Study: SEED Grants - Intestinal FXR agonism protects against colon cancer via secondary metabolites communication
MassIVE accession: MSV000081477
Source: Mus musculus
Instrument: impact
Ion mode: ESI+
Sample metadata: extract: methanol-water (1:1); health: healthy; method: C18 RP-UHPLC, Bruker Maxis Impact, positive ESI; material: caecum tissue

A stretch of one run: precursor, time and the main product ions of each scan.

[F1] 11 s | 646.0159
Main peaks (>10%):
644.0101 646.0091
Other peaks (<10%):
381.0477 267.0538 391.8957 338.8817 497.0793 504.9467 562.8283 461.8322 298.9351 175.0343 640.9894 463.0141 491.2754 515.9189

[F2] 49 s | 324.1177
Main peaks (>10%):
246.0870 165.0648 236.0921 190.0855 173.0594 247.0886 166.0647 192.1095 175.0744 203.0890
Other peaks (<10%):
123.0436 177.0545 136.0723 224.0922 177.0759 219.0639 191.0892 174.0592

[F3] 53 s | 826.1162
Main peaks (>10%):
622.0292 188.0707 623.0297
Other peaks (<10%):
205.0954 189.0736 540.0040 146.0596 624.0264

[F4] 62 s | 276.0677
Main peaks (>10%):
276.0683 258.0566 149.0054
Other peaks (<10%):
190.0318 217.0167 259.0568 216.0133 232.0822 177.0025 137.0050 156.0455 191.0390 144.0818 150.0054 219.0549 188.0192 198.0833 230.0584

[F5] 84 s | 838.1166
Main peaks (>10%):
622.0294 217.0962 623.0346 144.0797
Other peaks (<10%):
836.4129 218.1001 624.0402 461.1658 602.2409 270.1570 732.9694 733.0943 189.0818 159.0253 344.1912 591.0494 665.0761 812.4860

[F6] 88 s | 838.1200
Main peaks (>10%):
622.0309 623.0262 217.0980 144.0834 540.0084
Other peaks (<10%):
252.0197 593.9440 312.0508 547.1519 145.0878 712.0972 156.0760 395.1279 400.1385 717.0414 139.0388 560.7797 327.1491

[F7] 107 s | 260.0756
Main peaks (>10%):
260.0732 242.0613 174.0379 91.0597 133.0089
Other peaks (<10%):
219.0450 131.0712 132.0437 243.0171 137.0453 170.0618 165.9946 171.1135 175.0482 189.0549 123.0407 184.9967 180.0636

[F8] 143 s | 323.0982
Main peaks (>10%):
259.0818 178.0613 108.0215 260.0833 195.0890 137.0450 150.0646
Other peaks (<10%):
95.0510 151.0485 164.1057 146.0611 261.0852 174.0615 135.0422 137.0927 105.0726 230.0872 136.0406

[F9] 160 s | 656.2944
Main peaks (>10%):
187.1442 215.1381 147.1147 255.1099
Other peaks (<10%):
169.1000 499.1521 212.1007 373.1920 130.0840 423.1542 549.2283 225.0526 185.1632 441.2053 503.7389 654.3979 327.1356 330.1503

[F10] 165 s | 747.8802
Main peaks (>10%):
747.8801 741.4598 368.1572 240.0950 258.1087 497.1997 402.2819 613.3667 742.4679 303.2149 369.1590 352.1170 129.0658 463.1497 241.0822 724.4357 351.1333 150.0768

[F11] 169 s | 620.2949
Main peaks (>10%):
540.0065 477.9891 558.0142 455.9874 475.9939 393.9716 413.9783 541.0089 331.9550
Other peaks (<10%):
415.9715 289.9430 191.1169 351.9590 120.0814 457.9886 276.1320 353.9518 164.0574

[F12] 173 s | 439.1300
Main peaks (>10%):
391.0925 374.0656 375.0693 392.0947
Other peaks (<10%):
348.0868 85.0296 373.0826 393.0963 376.0715 127.0387 109.0273 97.0297

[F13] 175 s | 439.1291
Main peaks (>10%):
374.0651 391.0917 392.0950 375.0721
Other peaks (<10%):
348.0877 373.0865 85.0287 376.0741 259.0622 393.0991 235.0853 225.0961 120.0792 196.0934 127.0402 239.1288 187.1072 97.0282

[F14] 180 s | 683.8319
Main peaks (>10%):
622.0267 234.1238 613.3635 681.3607 681.8621 120.0825 240.0984 368.1535 274.1857 375.2068 175.1170 623.0258
Other peaks (<10%):
241.0770 110.0703 136.0752 101.0730 614.3629 497.1964

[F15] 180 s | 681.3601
Main peaks (>10%):
622.0247 234.1256 681.3648 262.1194 375.2061 240.0987 274.1885
Other peaks (<10%):
120.0808 614.3619 263.1193 351.1308 381.0845 227.0977 623.0232 129.1055 558.0107 217.1016 613.3652

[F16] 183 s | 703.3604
Main peaks (>10%):
129.1014 297.1536 396.2201 657.3240 228.1331 529.2707 187.1423 373.1661 411.1829 386.2344 315.1635 159.1119 226.1186 414.2312 242.1855 187.1075 282.1808 201.1237

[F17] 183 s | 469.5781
Main peaks (>10%):
187.1434 159.0900 215.1163 130.0637 359.1651 245.1259 170.0583 217.0802 132.0799 247.1033 216.1151 170.0966 120.0826 260.1372 243.1077 158.0863 182.0799 136.0751

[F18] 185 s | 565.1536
Main peaks (>10%):
409.0900 391.0789 427.1027 379.0803 325.0715 511.1185 337.0693 349.0694 433.0906 410.0982 350.0759 481.1162 392.0855 295.0626 361.0699 380.0847 445.0941 355.0786

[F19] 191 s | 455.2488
Main peaks (>10%):
185.0918 213.0883 324.1546 120.0814 186.0959 296.1580 325.1602
Other peaks (<10%):
181.1016 129.0995 229.1553 391.0915 265.1471 201.1253 200.1384 116.0696 195.0833 384.2075 375.0789

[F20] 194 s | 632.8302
Main peaks (>10%):
234.1234 262.1173 120.0817 375.2000 217.0969 129.1013 86.0975 235.1247 130.0652 573.2656 175.0874 316.1655 376.1971
Other peaks (<10%):
219.1384 601.2861 230.0747 459.2245 446.2425

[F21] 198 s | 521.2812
Main peaks (>10%):
374.0651 348.0872 408.0560 390.0417 214.1549 243.1331 295.1370 120.0817 110.0736 313.1528 136.0734 197.1295 409.0523 349.0914 183.1109 132.1015 375.0675 116.0720

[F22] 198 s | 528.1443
Main peaks (>10%):
408.0516 348.0864 374.0668 390.0438 409.0547 349.0893 375.0677 201.1226 110.0703
Other peaks (<10%):
129.0568 183.1086 120.0797 129.1047 391.0475 169.1336 197.1316 136.0774 410.0549

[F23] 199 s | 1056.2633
Main peaks (>10%):
714.1474 408.0530 1056.2625 876.2010 552.0954 390.0427 715.1512 409.0549 877.2021 716.1510 534.0833
Other peaks (<10%):
553.1000 1038.2485 391.0478 570.1074 732.1598 348.0886 878.1978

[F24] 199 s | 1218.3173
Main peaks (>10%):
714.1473 876.2007 1218.3165 715.1517 552.0948 390.0424 877.2036 534.0840 1038.2533 716.1508
Other peaks (<10%):
878.2051 408.0536 1039.2549 553.0966 391.0463 535.0863 1200.3020 1040.2606

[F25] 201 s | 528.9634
Main peaks (>10%):
120.0812 215.1396 233.1644 249.1213 513.3132 175.1187 277.1168 199.1077 226.1193 227.1026 261.1555 197.1276 491.2750 240.1364 129.1034 348.0863 514.3199 374.0623

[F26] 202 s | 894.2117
Main peaks (>10%):
408.0531 894.2109 409.0567 552.0955 348.0866 714.1487
Other peaks (<10%):
390.0433 410.0536 374.0659 876.2009 553.0988 715.1506 349.0894

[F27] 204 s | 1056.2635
Main peaks (>10%):
714.1477 1056.2634 390.0429 876.2000 715.1509 534.0842 552.0954 408.0533 877.2057 716.1503
Other peaks (<10%):
391.0454 535.0889 553.0984 1038.2537 878.2056 696.1367 409.0564 374.0660

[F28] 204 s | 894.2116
Main peaks (>10%):
408.0527 894.2095 409.0562 552.0945 348.0867 390.0428 714.1495
Other peaks (<10%):
410.0555 553.0970 374.0665 876.2059 715.1553 349.0876 877.2026 716.1484 391.0484

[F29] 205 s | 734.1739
Main peaks (>10%):
408.0532 348.0863 409.0564 734.1737 374.0659 390.0429
Other peaks (<10%):
552.0950 349.0896 410.0537 732.1603 553.0972 375.0691 391.0443

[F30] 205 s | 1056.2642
Main peaks (>10%):
714.1487 1056.2629 408.0523 715.1509 552.0958 390.0432 876.2006 877.2083 716.1492
Other peaks (<10%):
409.0590 553.1003 534.0847 1038.2554 391.0467 878.2065 1039.2532 554.1005 412.2189
